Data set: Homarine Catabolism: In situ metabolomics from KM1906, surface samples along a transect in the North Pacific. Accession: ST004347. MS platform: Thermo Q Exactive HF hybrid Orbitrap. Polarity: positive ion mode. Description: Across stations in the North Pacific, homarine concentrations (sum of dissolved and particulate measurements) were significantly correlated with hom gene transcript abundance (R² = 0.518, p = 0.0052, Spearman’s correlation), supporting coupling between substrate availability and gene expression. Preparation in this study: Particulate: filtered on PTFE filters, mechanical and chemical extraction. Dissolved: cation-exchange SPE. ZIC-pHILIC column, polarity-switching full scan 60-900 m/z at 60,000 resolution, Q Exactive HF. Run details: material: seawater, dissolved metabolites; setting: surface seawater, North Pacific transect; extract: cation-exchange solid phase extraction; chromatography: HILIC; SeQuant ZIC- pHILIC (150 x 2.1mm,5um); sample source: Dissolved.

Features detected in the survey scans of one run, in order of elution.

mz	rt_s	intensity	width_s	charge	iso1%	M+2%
249.185	1260	1.6e4	60	-	-	-
424.864	1260	1.6e4	9	-	-	-
126.053	1260	1.6e4	37	-	-	-
96.081	1261	8.5e4	309	-	-	-
170.027	1261	8.2e4	346	-	-	-
187.126	1262	1.9e4	47	-	-	-
195.122	1262	1.8e4	35	-	-	-
182.165	1262	1.6e4	19	-	-	-
216.095	1263	6.8e4	236	-	-	-
229.073	1263	6.8e4	376	-	-	-
185.117	1263	1.8e4	84	-	-	-
232.114	1263	1.8e4	53	-	-	-
462.147	1263	1.8e4	89	-	-	-
155.107	1264	3.0e4	71	-	-	-
374.904	1265	5.0e4	73	-	-	-
89.060	1265	1.9e4	116	-	-	-
356.280	1265	1.7e4	38	-	-	-
216.160	1265	1.7e4	17	-	-	-
340.268	1265	1.6e4	55	-	-	-
151.097	1266	1.7e4	13	-	-	-
67.042	1266	1.6e4	52	-	-	-
227.560	1267	1.8e4	44	-	-	-
246.923	1267	1.7e4	29	-	-	-
213.160	1267	1.7e4	11	-	-	-
102.034	1267	1.7e4	10	-	-	-
221.017	1267	1.7e4	15	-	-	-
77.039	1268	4.0e4	13	-	-	-
228.105	1268	1.8e4	175	-	-	-
273.960	1268	1.7e4	78	-	-	-
169.086	1268	1.6e4	62	-	-	-
113.060	1269	2.3e4	60	-	-	-
198.906	1269	1.6e4	17	-	-	-
128.093	1269	1.5e4	12	-	-	-
239.932	1270	2.4e4	98	-	-	-
421.873	1270	1.6e4	77	-	-	-
148.112	1270	1.6e4	6	-	-	-
320.885	1271	1.9e4	18	-	-	-
172.116	1272	1.5e4	21	-	-	-
336.860	1272	4.7e4	18	1	34	42
107.967	1272	1.7e4	18	-	-	-
514.797	1272	1.7e4	21	-	-	-
71.050	1272	1.5e4	10	-	-	-
358.842	1273	2.4e4	21	-	-	-
346.982	1273	1.6e4	25	-	-	-
258.882	1273	1.5e4	7	-	-	-
438.843	1274	3.2e4	64	-	-	-
222.966	1274	3.0e4	17	-	-	-
261.917	1274	1.5e4	9	-	-	-
181.939	1275	6.7e4	19	1	20	33
259.916	1275	2.8e4	24	-	-	-
185.941	1275	2.6e4	20	-	-	-
129.091	1275	2.2e4	14	-	-	-
280.864	1275	2.1e4	18	-	-	-
335.979	1275	1.6e4	24	-	-	-
414.837	1276	2.9e4	18	-	-	-
436.819	1276	2.7e4	17	-	-	-
101.060	1276	2.7e4	211	-	-	-
314.886	1276	2.0e4	6	-	-	-
93.070	1276	1.7e4	19	-	-	-
358.879	1276	1.6e4	8	-	-	-
193.002	1277	2.0e4	27	-	-	-
355.369	1277	2.0e4	28	-	-	-
230.175	1277	1.8e4	223	-	-	-
151.112	1278	3.8e4	133	-	-	-
213.282	1278	1.7e4	58	-	-	-
77.039	1279	4.0e4	5	-	-	-
202.144	1279	1.7e4	26	-	-	-
228.105	1279	1.7e4	16	-	-	-
214.902	1279	1.6e4	16	-	-	-
274.944	1280	2.2e4	16	-	-	-
74.061	1282	8.7e4	106	-	-	-
77.039	1284	3.6e4	13	-	-	-
238.898	1286	2.0e4	33	-	-	-
173.081	1286	1.6e4	16	-	-	-
170.154	1287	1.7e4	41	-	-	-
156.991	1287	1.5e4	10	-	-	-
289.249	1290	1.5e4	13	-	-	-
97.051	1291	2.6e4	9	-	-	-
86.097	1291	1.9e4	26	-	-	-
124.041	1292	1.8e4	22	-	-	-
219.983	1292	1.7e4	17	-	-	-
280.911	1293	2.0e4	72	-	-	-
166.065	1294	1.6e4	30	-	-	-
122.060	1296	1.6e4	32	-	-	-
125.091	1296	1.5e4	33	-	-	-
620.846	1297	1.7e4	13	-	-	-
344.893	1298	2.5e4	45	-	-	-
71.050	1298	1.7e4	34	-	-	-
346.883	1299	1.6e4	27	-	-	-
159.149	1300	1.6e4	9	-	-	-
124.041	1300	1.5e4	22	-	-	-
212.165	1301	1.6e4	12	-	-	-
314.887	1302	1.7e4	8	-	-	-
136.076	1302	1.6e4	40	-	-	-
77.039	1303	3.7e4	18	-	-	-
178.903	1303	1.8e4	118	-	-	-
75.094	1303	1.6e4	35	-	-	-
180.904	1303	1.6e4	14	-	-	-
554.866	1307	1.6e4	16	-	-	-
492.867	1307	1.6e4	16	-	-	-
209.154	1307	1.5e4	37	-	-	-
274.274	1308	1.7e4	22	-	-	-
139.076	1308	1.6e4	18	-	-	-
328.834	1310	1.9e4	13	-	-	-
185.117	1310	1.7e4	11	-	-	-
378.875	1311	1.8e4	33	-	-	-
93.045	1311	1.7e4	8	-	-	-
276.915	1311	1.5e4	8	-	-	-
229.200	1312	1.8e4	10	-	-	-
212.165	1312	1.6e4	10	-	-	-
77.039	1315	3.3e4	6	-	-	-
